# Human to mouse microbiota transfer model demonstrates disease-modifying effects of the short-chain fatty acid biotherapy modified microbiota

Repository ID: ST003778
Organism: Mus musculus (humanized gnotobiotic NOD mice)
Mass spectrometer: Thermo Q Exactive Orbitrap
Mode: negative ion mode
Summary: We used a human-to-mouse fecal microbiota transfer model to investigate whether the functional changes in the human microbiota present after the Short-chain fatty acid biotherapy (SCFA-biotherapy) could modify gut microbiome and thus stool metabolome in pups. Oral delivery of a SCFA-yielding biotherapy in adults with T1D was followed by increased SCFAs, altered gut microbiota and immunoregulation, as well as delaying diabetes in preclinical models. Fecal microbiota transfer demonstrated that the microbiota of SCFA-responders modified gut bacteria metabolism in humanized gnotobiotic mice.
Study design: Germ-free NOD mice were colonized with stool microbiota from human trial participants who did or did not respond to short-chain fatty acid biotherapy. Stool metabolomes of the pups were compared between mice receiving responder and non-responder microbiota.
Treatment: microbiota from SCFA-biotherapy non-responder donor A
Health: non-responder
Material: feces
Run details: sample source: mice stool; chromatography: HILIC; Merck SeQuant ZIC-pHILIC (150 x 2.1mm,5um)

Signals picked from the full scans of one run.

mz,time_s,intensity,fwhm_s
137.054,922,6.6e5,14
289.093,922,4.8e5,20
232.083,922,4.3e5,17
102.056,923,1.5e6,14
224.023,923,1.2e6,16
323.028,923,7.1e5,12
282.065,923,4.3e5,19
414.199,924,4.3e5,49
132.066,924,3.5e5,14
377.156,924,3.2e5,22
479.199,925,4.1e5,46
187.025,925,3.9e5,33
369.129,925,3.6e5,13
259.046,926,2.5e6,22
293.099,926,7.7e5,16
432.198,926,5.1e5,22
273.158,926,5.0e5,14
387.092,926,3.4e5,18
285.121,926,2.7e5,11
206.997,927,1.0e6,23
191.056,927,7.7e5,47
301.079,927,6.6e5,60
146.082,927,3.2e5,13
244.045,928,1.3e6,17
319.096,928,9.2e5,15
274.152,928,8.1e5,16
445.193,928,4.6e5,26
242.078,928,3.6e5,21
430.158,928,3.0e5,22
260.089,929,1.4e6,23
274.105,929,1.2e6,28
166.014,929,1.2e6,17
182.046,929,8.8e5,17
356.099,929,5.6e5,18
243.018,929,5.6e5,65
340.125,929,4.5e5,75
351.039,929,3.9e5,28
258.038,929,3.2e5,16
551.257,929,2.7e5,64
214.049,930,2.6e6,15
90.971,930,1.3e6,125
165.056,931,1.6e6,19
402.104,931,1.0e6,19
122.025,931,3.5e5,19
276.128,931,2.7e5,14
103.040,931,2.6e5,29
319.115,932,1.9e6,16
434.214,932,4.0e5,20
252.055,933,1.0e6,22
337.094,933,4.7e5,22
330.178,933,2.8e5,19
241.093,934,1.6e6,19
237.007,934,4.7e5,17
182.013,935,2.3e6,15
275.125,935,2.0e6,16
246.146,935,9.5e5,16
366.050,935,8.8e5,25
189.052,935,8.6e5,18
491.266,935,7.4e5,76
281.126,935,5.2e5,15
183.066,935,3.9e5,18
357.104,935,3.6e5,29
450.199,935,3.1e5,16
419.131,936,4.2e5,37
253.057,937,1.4e6,18
336.093,937,1.1e6,31
272.077,937,6.5e5,28
193.035,937,6.1e5,22
338.091,937,4.2e5,16
208.029,937,3.5e5,17
171.041,938,1.5e6,15
257.126,938,1.3e6,16
308.099,938,9.6e5,23
148.061,938,9.3e5,16
295.086,938,3.3e5,16
334.126,938,3.2e5,29
117.028,938,3.0e5,8
264.051,938,2.9e5,20
117.005,939,2.9e5,16
273.145,940,9.8e5,17
317.147,940,4.9e5,14
207.016,940,4.7e5,16
178.072,940,3.5e5,19
203.067,941,8.3e5,30
99.009,941,3.3e5,18
260.125,941,2.6e5,16
301.151,941,2.0e6,17
359.166,941,3.9e5,28
129.019,942,1.5e6,16
90.971,942,1.4e6,13
495.169,942,3.7e5,21
117.034,942,3.1e5,8
294.083,943,2.7e6,19
389.124,943,1.1e6,21
229.083,943,4.9e5,15
346.056,943,4.8e5,15
444.182,943,3.9e5,27
223.046,943,2.7e5,25
358.162,944,2.2e6,22
204.981,944,8.1e5,67
251.056,944,5.2e5,19
194.058,944,3.7e5,16
295.067,944,3.5e5,15
406.118,944,3.0e5,16
222.077,944,2.9e5,17
233.078,945,7.8e5,29
275.067,946,3.8e5,16
210.052,946,3.2e5,16
313.140,947,2.0e6,27
322.114,947,9.8e5,17
230.067,947,7.5e5,19
460.204,947,2.7e5,16
443.178,948,1.8e6,28
405.115,948,1.7e6,18
210.992,948,1.1e6,14
468.149,948,8.8e5,23
266.088,948,8.3e5,16
369.166,948,7.6e5,16
154.051,948,5.4e5,16
259.082,949,8.1e5,23
181.051,949,4.1e5,16
404.130,949,3.5e5,21
333.060,949,3.2e5,12
365.100,949,3.1e5,13
345.178,950,4.5e5,15
90.971,951,1.4e6,5
163.040,951,4.9e5,16
322.077,952,4.2e5,23
473.150,952,3.5e5,40
196.070,952,5.3e5,14
315.131,953,5.3e5,20
315.071,953,4.0e5,50
516.204,953,2.6e5,12
212.044,954,8.5e5,14
321.130,954,6.8e5,26
363.091,954,3.8e5,39
232.046,954,2.8e5,19
104.035,955,2.6e6,7
296.089,955,1.7e6,26
90.971,955,1.4e6,17
134.047,955,3.3e5,24
95.986,956,1.3e6,23
273.157,956,6.8e5,16
432.199,956,3.1e5,20
218.013,957,5.8e5,16
181.014,958,4.7e5,20
299.099,958,4.1e5,23
108.042,958,3.4e5,13
228.063,958,3.3e5,28
263.077,959,3.4e5,17
282.065,960,4.0e5,34
293.136,960,2.9e5,16
484.168,960,2.8e5,39
446.189,960,2.8e5,26
95.986,962,1.5e6,5
160.025,962,3.1e5,21
219.062,963,4.8e5,23
265.057,963,4.7e5,16
391.172,963,4.1e5,20
231.135,963,3.8e5,17
286.079,963,3.7e5,105
416.189,963,2.9e5,17
201.052,963,4.2e5,26
331.163,963,2.6e5,15
228.172,964,1.1e6,23
291.072,964,5.3e5,20
239.034,964,4.0e5,15
195.030,964,3.2e5,16
388.183,964,3.0e5,18
232.029,965,5.0e5,17
246.073,966,4.1e5,19
216.135,967,2.7e6,17
244.141,967,9.8e5,20
258.061,967,3.1e5,27
157.014,967,2.7e5,16
349.162,968,1.1e6,45
286.060,968,9.3e5,16
432.174,969,8.4e5,50
255.051,969,5.0e5,24
289.140,970,7.0e5,18
240.051,970,6.4e5,18
293.046,970,3.1e5,15
240.018,971,5.2e5,17
281.126,971,2.8e5,14
321.087,972,3.2e5,19
259.129,972,2.7e5,14
243.062,973,2.8e5,19
259.024,973,2.6e5,26
336.168,974,3.0e5,13
221.012,974,2.8e5,18
90.971,974,1.4e6,9
327.156,974,1.1e6,15
145.062,974,3.8e5,18
132.067,975,1.0e6,15
257.067,975,4.2e5,35
332.146,975,4.0e5,30
167.997,976,9.9e5,14
379.064,976,8.0e5,33
307.115,976,5.8e5,21
430.102,976,2.9e5,21
